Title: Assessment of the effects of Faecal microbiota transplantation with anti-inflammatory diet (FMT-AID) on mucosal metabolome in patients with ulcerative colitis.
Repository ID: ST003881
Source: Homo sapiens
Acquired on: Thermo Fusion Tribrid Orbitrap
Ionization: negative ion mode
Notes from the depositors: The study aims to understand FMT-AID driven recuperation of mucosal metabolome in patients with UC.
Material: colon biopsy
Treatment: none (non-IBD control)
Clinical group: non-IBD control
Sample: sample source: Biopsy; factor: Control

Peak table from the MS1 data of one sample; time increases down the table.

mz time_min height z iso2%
367.1587 8.83 9.3e3 - -
188.9331 8.83 8.7e3 - -
133.0505 8.83 7.8e3 - -
333.9383 8.83 7.6e3 - -
357.1670 8.83 7.5e3 - -
116.9424 8.83 7.4e3 - -
102.9566 8.86 7.6e4 - -
387.2391 8.86 2.5e4 - -
265.1084 8.86 2.2e4 - -
271.1090 8.86 2.0e4 - -
464.8786 8.86 1.1e4 - -
311.9346 8.86 1.0e4 - -
246.5768 8.86 1.0e4 - -
159.9792 8.86 9.3e3 - -
324.8824 8.86 8.8e3 - -
327.9213 8.86 8.7e3 - -
205.0354 8.86 8.5e3 - -
262.0699 8.86 8.0e3 - -
257.9138 8.86 8.0e3 - -
384.9356 8.89 5.2e4 - -
260.9164 8.89 4.6e4 - -
90.9940 8.89 3.4e4 - -
232.9928 8.89 2.3e4 - -
185.1183 8.89 2.2e4 - -
237.0617 8.89 8.9e3 - -
229.8744 8.89 8.7e3 - -
233.0013 8.89 8.3e3 - -
265.9509 8.89 7.5e3 - -
159.0298 8.89 7.1e3 - -
239.1290 8.92 3.6e4 - -
396.8912 8.92 2.4e4 - -
213.0153 8.92 2.0e4 - -
394.8910 8.92 2.0e4 - -
315.1275 8.92 1.5e4 - -
403.1976 8.92 1.1e4 - -
240.0751 8.92 1.0e4 - -
323.1248 8.92 9.7e3 - -
429.2133 8.92 9.6e3 - -
343.2128 8.92 8.2e3 - -
292.9870 8.92 7.9e3 - -
102.9377 8.92 7.5e3 - -
203.0866 8.92 7.1e3 - -
266.5379 8.92 6.6e3 - -
132.8677 8.92 6.4e3 - -
223.0977 8.95 7.8e4 - -
385.1870 8.95 3.5e4 - -
339.1816 8.95 2.7e4 - -
302.1975 8.95 2.3e4 - -
203.4988 8.95 1.6e4 - -
130.9288 8.95 1.2e4 - -
384.1489 8.95 1.1e4 - -
117.9248 8.95 1.1e4 - -
115.9230 8.95 8.9e3 - -
115.9346 8.95 7.5e3 - -
407.1875 8.95 7.5e3 - -
159.1026 8.98 8.8e4 - -
146.9232 8.98 5.8e4 - -
154.9904 8.98 3.4e4 - -
240.0515 8.98 3.1e4 - -
258.9160 8.98 3.1e4 - -
185.0383 8.98 2.2e4 - -
183.1026 8.98 2.0e4 - -
84.9905 8.98 1.3e4 - -
364.9975 8.98 1.1e4 - -
233.0671 8.98 1.0e4 - -
208.9215 8.98 9.5e3 - -
266.9193 8.98 9.4e3 - -
161.0626 8.98 7.8e3 - -
109.0293 8.98 7.7e3 - -
196.9218 8.98 7.0e3 - -
166.0509 9.01 3.1e4 - -
262.9119 9.01 1.9e4 - -
213.1133 9.01 1.7e4 - -
309.1747 9.01 1.3e4 - -
209.1184 9.01 1.1e4 - -
183.0299 9.01 1.1e4 - -
257.9191 9.01 1.0e4 - -
365.1407 9.01 8.8e3 - -
526.2485 9.01 7.6e3 - -
134.9217 9.01 7.4e3 - -
395.1826 9.04 6.9e4 - -
140.9860 9.04 6.9e4 - -
253.1083 9.04 6.6e4 - -
128.9496 9.04 6.0e4 - -
353.1608 9.04 4.9e4 - -
209.0820 9.04 3.5e4 - -
379.1563 9.04 2.6e4 - -
287.1502 9.04 2.5e4 - -
91.0127 9.04 2.5e4 - -
376.2342 9.04 2.2e4 - -
393.1720 9.04 1.9e4 - -
148.9389 9.04 1.3e4 - -
116.9304 9.04 1.2e4 - -
528.2639 9.04 8.7e3 - -
483.2349 9.07 8.0e4 1 -
132.9424 9.07 3.4e4 - -
514.2854 9.07 2.8e4 - -
299.0311 9.07 1.6e4 - -
283.1553 9.07 1.6e4 - -
399.1486 9.07 1.3e4 - -
197.0203 9.07 1.2e4 - -
398.8868 9.07 1.1e4 - -
413.2006 9.07 1.0e4 - -
116.9308 9.07 8.3e3 - -
100.9353 9.07 8.3e3 - -
255.1603 9.07 8.1e3 - -
115.9229 9.07 7.9e3 - -
285.1710 9.07 7.6e3 - -
104.9288 9.07 7.6e3 - -
186.0771 9.07 7.3e3 - -
179.0713 9.10 4.8e4 - -
407.2056 9.10 3.1e4 - -
327.1352 9.10 2.6e4 - -
417.2133 9.10 2.0e4 - -
215.0514 9.10 1.1e4 - -
169.0506 9.10 6.5e3 - -
169.0869 9.13 8.1e4 1 -
440.1677 9.13 7.1e4 - -
325.1661 9.13 6.4e4 1 -
91.0133 9.13 4.0e4 - -
313.2022 9.13 2.5e4 - -
235.0977 9.13 2.4e4 - -
255.0727 9.13 1.9e4 - -
475.1978 9.13 1.8e4 - -
281.1761 9.13 1.3e4 - -
255.2331 9.13 1.3e4 - -
125.0243 9.13 8.2e3 - -
158.0458 9.13 5.9e3 - -
173.9261 9.16 7.0e4 - -
431.1713 9.16 5.8e4 - -
316.2131 9.16 3.2e4 - -
289.0696 9.16 2.2e4 - -
267.0877 9.16 1.5e4 - -
387.2390 9.16 1.3e4 - -
473.2393 9.16 1.3e4 - -
405.2052 9.16 1.2e4 - -
115.9569 9.16 8.9e3 - -
133.0505 9.16 7.1e3 - -
362.8755 9.16 6.7e3 - -
371.2441 9.19 7.9e4 1 -
225.1497 9.19 5.9e4 - -
241.1447 9.19 5.1e4 - -
393.1667 9.19 5.0e4 - -
129.9362 9.19 4.6e4 - -
291.1604 9.19 3.8e4 - -
383.2077 9.19 3.7e4 - -
417.1897 9.19 3.3e4 - -
625.2620 9.19 3.1e4 - -
237.1136 9.19 2.7e4 - -
218.9723 9.19 2.2e4 - -
211.1340 9.19 1.9e4 - -
199.1340 9.19 1.8e4 - -
203.1289 9.19 1.4e4 - -
217.1446 9.19 9.4e3 - -
174.9263 9.19 8.2e3 - -
154.9961 9.19 7.6e3 - -
89.0258 9.19 7.5e3 - -
71.0136 9.19 6.3e3 - -
204.9566 9.22 4.1e4 - -
294.1712 9.22 4.0e4 - -
244.9716 9.22 3.0e4 - -
259.1553 9.22 1.3e4 - -
502.0146 9.22 1.0e4 - -
159.0298 9.22 8.2e3 - -
132.8677 9.22 7.9e3 - -
223.0461 9.22 7.1e3 - -
91.0057 9.25 4.2e4 - -
227.1290 9.25 3.5e4 - -
411.2391 9.25 3.1e4 - -
289.1059 9.25 2.9e4 - -
221.1184 9.25 1.6e4 - -
297.1346 9.25 1.6e4 - -
126.9791 9.25 1.1e4 - -
175.0783 9.25 9.7e3 - -
237.0618 9.25 8.6e3 - -
203.0865 9.25 7.9e3 - -
154.9741 9.28 7.9e4 - -
319.1165 9.28 4.0e4 - -
437.2159 9.28 3.6e4 1 -
431.2288 9.28 3.3e4 - -
399.2026 9.28 1.8e4 - -
201.0557 9.28 1.5e4 - -
271.1553 9.28 1.3e4 - -
102.9486 9.28 1.3e4 - -
125.0355 9.28 9.7e3 - -
315.1351 9.28 8.8e3 - -
184.0615 9.28 8.7e3 - -
130.9835 9.28 7.5e3 - -
321.1321 9.30 7.9e4 - -
146.9385 9.30 5.0e4 - -
226.9661 9.30 4.8e4 - -
380.2212 9.30 4.4e4 - -
294.1843 9.30 2.0e4 - -
304.2131 9.30 1.9e4 - -
180.8996 9.30 1.3e4 - -
451.2316 9.30 1.2e4 - -
166.9941 9.30 8.4e3 - -
210.0772 9.30 8.3e3 - -
375.2755 9.30 7.6e3 - -
177.0920 9.33 6.1e4 - -
397.2208 9.33 3.9e4 - -
91.0014 9.33 2.8e4 - -
179.1077 9.33 1.3e4 - -
515.2882 9.33 9.6e3 - -
433.2356 9.33 9.2e3 - -
197.0092 9.33 8.9e3 - -
279.2332 9.33 7.7e3 - -
269.1396 9.36 8.4e4 1 -
473.2392 9.36 3.6e4 - -
90.9936 9.36 3.5e4 - -
426.2265 9.36 3.4e4 - -
91.0129 9.36 2.7e4 - -
297.0474 9.36 1.2e4 - -
387.1946 9.39 9.4e4 - -
646.1888 9.39 5.0e4 - -
209.0819 9.39 4.6e4 - -
451.1431 9.39 4.6e4 - -
447.1930 9.39 3.6e4 - -
233.1184 9.39 2.8e4 - -
415.2166 9.39 2.6e4 - -
377.1582 9.39 2.5e4 - -
327.2178 9.39 2.4e4 - -
195.0663 9.39 1.3e4 - -
68.9955 9.39 1.0e4 - -
419.1846 9.42 8.3e4 1 -
446.2032 9.42 7.8e4 - -
421.2213 9.42 5.7e4 - -
247.1705 9.42 4.6e4 - -
383.2076 9.42 3.8e4 - -
467.2398 9.42 3.8e4 - -
267.1604 9.42 3.1e4 - -
293.1798 9.42 3.1e4 - -
195.1027 9.42 2.9e4 - -
267.0439 9.42 2.9e4 - -
404.2654 9.42 2.0e4 - -
91.0137 9.42 1.9e4 - -
301.1658 9.42 1.4e4 - -
449.2298 9.42 1.2e4 - -
403.1895 9.45 8.9e4 1 -
464.2767 9.45 8.3e4 1 -
499.1643 9.45 8.0e4 - -
223.1340 9.45 4.0e4 - -
239.0598 9.45 1.7e4 - -
191.1077 9.48 8.7e4 - -
394.2965 9.48 5.2e4 - -
795.5036 9.48 3.4e4 - -
229.0452 9.48 3.4e4 - -
105.0623 9.48 2.8e4 - -
672.4056 9.48 1.9e4 - -
341.1606 9.48 1.4e4 - -
191.9462 9.48 1.3e4 - -
450.2617 9.48 1.2e4 - -
459.2229 9.48 1.2e4 - -
256.1920 9.51 9.6e4 - -
492.1809 9.51 8.7e4 1 -
686.4213 9.51 6.0e4 1 -
785.4746 9.51 5.9e4 1 -
700.4372 9.51 4.9e4 1 -
378.9186 9.51 3.9e4 - -
252.0879 9.51 2.2e4 - -
714.4531 9.51 2.1e4 - -
132.9483 9.51 1.3e4 - -
396.8910 9.51 1.2e4 - -
452.9233 9.51 1.0e4 - -
315.1814 9.54 4.5e4 - -
504.2021 9.54 2.7e4 - -
283.1917 9.54 2.1e4 - -
384.9356 9.54 1.7e4 - -
211.1340 9.54 1.7e4 - -
640.4007 9.54 1.6e4 - -
331.1917 9.54 1.4e4 - -
184.9159 9.54 1.2e4 - -
299.9192 9.54 1.0e4 - -
377.1582 9.57 9.7e4 - -
227.1290 9.57 6.9e4 - -
209.1548 9.57 3.6e4 - -
173.5394 9.57 3.6e4 - -
255.0796 9.57 3.5e4 - -
220.1468 9.57 2.9e4 - -
323.1864 9.57 1.4e4 - -
372.9017 9.57 1.3e4 - -
446.9058 9.57 1.3e4 - -
330.8993 9.57 8.1e3 - -
210.0772 9.60 8.1e4 - -
329.1526 9.60 5.9e4 - -
355.1764 9.60 5.1e4 - -
195.1390 9.60 4.2e4 - -
429.1509 9.60 3.8e4 - -
337.1659 9.60 2.9e4 - -
397.2596 9.60 2.9e4 - -
378.1536 9.60 2.7e4 - -
356.1715 9.60 2.4e4 - -
393.1013 9.60 2.3e4 - -
447.1662 9.60 2.1e4 - -
164.9272 9.60 2.0e4 - -
331.1496 9.60 1.8e4 - -
299.1865 9.60 1.6e4 - -
287.6120 9.60 1.4e4 - -
217.1446 9.60 1.1e4 - -
280.0828 9.63 5.7e4 - -
339.1816 9.63 4.6e4 - -
401.1944 9.63 3.8e4 - -
102.9566 9.63 3.7e4 - -
260.9165 9.63 3.0e4 - -
325.2019 9.63 2.9e4 - -
338.2339 9.63 2.2e4 - -
198.9316 9.63 2.2e4 - -
160.9354 9.63 1.9e4 - -
279.1602 9.63 1.8e4 - -
551.3052 9.63 1.6e4 - -
377.2334 9.63 1.5e4 - -
397.2057 9.63 1.5e4 - -
243.0333 9.63 1.1e4 - -
155.0016 9.63 1.1e4 - -
238.9319 9.63 9.7e3 - -
215.1289 9.66 9.3e4 - -
421.2082 9.66 7.1e4 - -
169.1233 9.66 7.0e4 - -
784.3460 9.66 6.4e4 1 -
172.9579 9.66 3.1e4 - -
218.9635 9.66 2.4e4 - -
365.1405 9.66 2.4e4 - -
238.0776 9.66 1.3e4 - -
213.0153 9.66 1.2e4 - -
462.2993 9.66 1.2e4 - -
145.9416 9.66 9.6e3 - -
307.1916 9.69 4.1e4 - -
287.1865 9.69 2.4e4 - -
397.2255 9.69 1.3e4 - -
302.6336 9.69 1.3e4 - -
117.9248 9.69 1.1e4 - -
452.2783 9.69 9.0e3 - -
413.2180 9.72 7.7e4 - -
343.1399 9.72 5.2e4 - -
224.0930 9.72 2.9e4 - -
331.2492 9.72 2.2e4 - -
399.2026 9.72 1.9e4 - -
295.1554 9.72 1.6e4 - -
255.1603 9.72 1.4e4 - -
262.9118 9.72 1.3e4 - -
326.2339 9.72 1.3e4 - -
179.0713 9.72 1.3e4 - -
506.3253 9.72 1.2e4 - -
297.1709 9.72 1.1e4 - -
425.3023 9.75 8.8e4 1 -
229.1810 9.75 4.5e4 - -
357.2648 9.75 2.5e4 - -
622.4094 9.75 1.4e4 - -
464.3148 9.75 1.3e4 - -
329.1971 9.75 1.3e4 - -
257.1396 9.75 1.1e4 - -
508.2763 9.78 7.2e4 - -
387.1945 9.78 2.9e4 - -
307.1552 9.78 1.8e4 - -
207.1027 9.78 1.1e4 - -
213.1497 9.81 6.2e4 - -
431.1844 9.81 5.6e4 - -
349.2021 9.81 3.2e4 - -
271.2281 9.81 2.5e4 - -
315.2178 9.81 1.1e4 - -
435.2666 9.84 5.3e4 - -
362.2914 9.84 2.4e4 - -
193.0999 9.84 1.7e4 - -
159.9468 9.84 1.6e4 - -
399.1485 9.84 9.8e3 - -
348.2181 9.87 9.4e4 - -
222.0772 9.87 7.2e4 - -
522.1915 9.87 6.4e4 - -
267.1237 9.87 4.7e4 - -
451.2451 9.87 4.2e4 - -
311.1857 9.87 3.9e4 - -
249.1134 9.87 3.6e4 - -
257.1760 9.89 8.6e4 - -
568.3623 9.89 6.3e4 1 -
469.3647 9.89 5.0e4 - -
241.1446 9.89 4.8e4 - -
435.2239 9.89 2.1e4 - -
369.1744 9.89 1.8e4 - -
366.2651 9.89 1.7e4 - -
301.2022 9.89 1.2e4 - -
667.3085 9.89 1.1e4 - -
333.1355 9.89 1.1e4 - -
399.1851 9.89 1.1e4 - -
183.0298 9.89 8.1e3 - -
379.1562 9.92 7.5e4 - -
335.2229 9.92 7.3e4 1 -
173.5384 9.92 6.1e4 - -
374.3277 9.92 4.6e4 - -
313.0787 9.92 3.0e4 - -
407.1875 9.92 2.8e4 - -
365.2333 9.92 2.1e4 - -
574.4229 9.92 2.1e4 - -
450.2992 9.92 1.9e4 - -
499.2932 9.92 1.7e4 - -
279.2331 9.92 1.5e4 - -
399.2213 9.92 1.5e4 - -
305.1761 9.92 1.5e4 - -
194.9059 9.92 1.3e4 - -
269.1760 9.92 1.3e4 - -
112.9990 9.92 1.2e4 - -
